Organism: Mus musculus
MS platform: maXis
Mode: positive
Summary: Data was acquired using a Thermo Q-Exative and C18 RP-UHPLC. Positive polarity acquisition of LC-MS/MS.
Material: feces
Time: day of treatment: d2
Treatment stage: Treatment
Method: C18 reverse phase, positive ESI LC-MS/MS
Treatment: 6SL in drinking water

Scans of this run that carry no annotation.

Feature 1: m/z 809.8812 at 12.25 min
intense, >50%: 764.2230, 764.5528, 764.8895, 765.2252. moderate, 15-50%: 351.2386, 764.2995, 764.3986, 765.5638. faint, <15%: 425.3036, 598.9385.

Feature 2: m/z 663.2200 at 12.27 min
intense, >50%: 663.2202. faint, <15%: 97.0703, 158.9707, 381.2498, 387.3332, 446.3099, 548.3785, 583.4276, 643.1225, 659.9606.

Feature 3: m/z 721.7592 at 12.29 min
intense, >50%: 721.7543. moderate, 15-50%: 217.0840, 504.0135, 547.8766, 576.7196, 682.1689, 685.4869, 685.7231, 707.4799, 717.7849.

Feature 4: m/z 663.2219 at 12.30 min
intense, >50%: 663.2234. faint, <15%: 405.2544, 469.0196, 497.3376, 540.3910, 598.3607, 606.9079, 612.8365, 660.2003, 661.6415.

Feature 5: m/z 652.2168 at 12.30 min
intense, >50%: 652.2179. moderate, 15-50%: 315.2082, 397.3116, 424.2800, 438.3209, 526.3716. faint, <15%: 90.9797, 351.7423, 533.3639, 648.7939.

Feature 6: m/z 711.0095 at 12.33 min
intense, >50%: 711.0134. moderate, 15-50%: 283.1899, 306.7613, 327.2468, 351.8958, 411.1797, 532.7130, 570.4418, 696.2311, 707.5184.

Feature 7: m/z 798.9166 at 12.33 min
intense, >50%: 798.9188. faint, <15%: 103.0760, 195.1472, 351.2398, 373.2584, 438.3154, 467.3287, 518.3893, 710.7318, 779.5397.

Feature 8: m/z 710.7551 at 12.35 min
intense, >50%: 710.7566. moderate, 15-50%: 577.9054, 707.5135. faint, <15%: 99.0806, 252.8808, 350.2377, 439.1496, 468.3052, 674.2529, 704.8019.

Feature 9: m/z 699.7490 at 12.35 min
intense, >50%: 699.7416. moderate, 15-50%: 323.2116, 410.7738, 424.7879, 446.8107, 520.3613, 604.7726, 657.4958, 692.4747, 696.4941.

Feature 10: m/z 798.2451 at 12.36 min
intense, >50%: 798.2463. moderate, 15-50%: 438.3034, 447.3174. faint, <15%: 322.2081, 467.3231, 525.3571, 547.8963, 576.3995, 766.0594, 780.2990.

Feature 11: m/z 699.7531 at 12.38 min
intense, >50%: 699.7476. moderate, 15-50%: 90.9794, 329.2566, 476.3232, 496.8139, 548.1980, 643.4607, 677.8050, 685.9937, 697.6940.

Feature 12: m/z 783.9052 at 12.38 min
intense, >50%: 783.9016. faint, <15%: 187.1325, 447.3072, 496.2823, 621.4426, 764.2311, 764.5494, 764.8983, 765.2092, 780.3201.

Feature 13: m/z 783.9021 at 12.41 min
intense, >50%: 783.8995. faint, <15%: 175.0211, 409.2810, 439.2987, 496.3414, 554.3949, 583.4338, 706.8920, 764.2225, 764.5599.

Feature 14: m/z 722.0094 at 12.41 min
intense, >50%: 467.3295, 626.1055, 688.9805, 722.0026. moderate, 15-50%: 252.9752, 377.9382, 460.8315, 515.0885, 685.7361, 688.7484.

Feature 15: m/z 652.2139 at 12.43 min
intense, >50%: 652.2137. faint, <15%: 90.9776, 295.1931, 338.8864, 351.2311, 352.2265, 359.7393, 432.3141, 446.2961, 517.0350.

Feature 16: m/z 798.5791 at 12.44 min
intense, >50%: 798.5793. faint, <15%: 247.8569, 402.2796, 410.2841, 431.2991, 605.4203, 622.4399, 758.0522, 764.5621, 792.9709.

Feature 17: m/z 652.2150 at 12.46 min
intense, >50%: 652.2114. faint, <15%: 299.6876, 313.7138, 381.2532, 389.2732, 430.5133, 437.3021, 438.3112, 497.3405, 584.4134.

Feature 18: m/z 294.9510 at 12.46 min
intense, >50%: 115.9680, 117.9636. moderate, 15-50%: 90.9808, 119.9603, 126.9854, 133.9818, 158.9708, 211.9496, 229.9655. faint, <15%: 210.2348.

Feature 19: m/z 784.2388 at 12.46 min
intense, >50%: 784.2397. faint, <15%: 380.2651, 438.3043, 447.3083, 448.3179, 467.3304, 467.8360, 497.3538, 525.3772, 584.4131.

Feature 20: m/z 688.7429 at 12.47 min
intense, >50%: 688.7388. faint, <15%: 241.1640, 329.8816, 397.3025, 430.8434, 453.8163, 533.3769, 591.4034, 652.4738, 680.9335.

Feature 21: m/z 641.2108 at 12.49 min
intense, >50%: 641.2151. faint, <15%: 147.1078, 250.1848, 417.2911, 457.1222, 504.8666, 511.8409, 525.8701, 589.3733, 638.6990.

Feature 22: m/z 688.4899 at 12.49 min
intense, >50%: 688.4870. moderate, 15-50%: 219.8108, 395.7672, 446.7975, 450.3131, 511.3733, 648.4527, 651.2095, 652.2034, 671.6961.

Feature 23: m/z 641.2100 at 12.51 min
intense, >50%: 641.2093. faint, <15%: 174.0759, 342.2292, 425.9606, 431.2929, 449.3248, 457.3227, 540.3731, 612.9597, 637.6956.

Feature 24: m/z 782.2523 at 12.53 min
intense, >50%: 117.0974, 409.2818, 438.3105, 447.3196, 467.3382, 467.8292, 487.8539, 554.8983, 563.4034, 778.5331.

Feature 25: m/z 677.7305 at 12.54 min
intense, >50%: 677.7300. moderate, 15-50%: 87.0522, 158.9712, 421.3527, 438.3038, 453.8113, 466.3149, 595.7710. faint, <15%: 303.0081, 466.8315.

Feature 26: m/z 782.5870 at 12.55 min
intense, >50%: 186.1329, 409.2833, 438.3030, 447.3121, 467.3302, 496.8469, 505.3619, 679.4864. moderate, 15-50%: 157.1111, 313.2067.

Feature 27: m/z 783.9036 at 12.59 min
intense, >50%: 783.9033. faint, <15%: 409.2798, 438.3043, 447.3156, 467.3323, 496.3488, 524.3572, 525.3738, 583.4225, 737.5189.

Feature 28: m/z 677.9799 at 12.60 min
intense, >50%: 677.9862. moderate, 15-50%: 363.9100, 373.2520, 411.2805, 453.3127, 512.6996, 519.3154, 598.4807, 662.1307, 674.9638.

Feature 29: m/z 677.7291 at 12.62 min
intense, >50%: 677.7291. faint, <15%: 343.2353, 350.2309, 395.2604, 453.3138, 603.4388, 628.2056, 641.4474, 665.4904, 673.9431.

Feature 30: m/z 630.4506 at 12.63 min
intense, >50%: 158.9701, 630.4497. moderate, 15-50%: 281.2082, 370.1482, 400.2282, 461.1339, 496.3655, 554.3817, 583.9215, 627.9764.
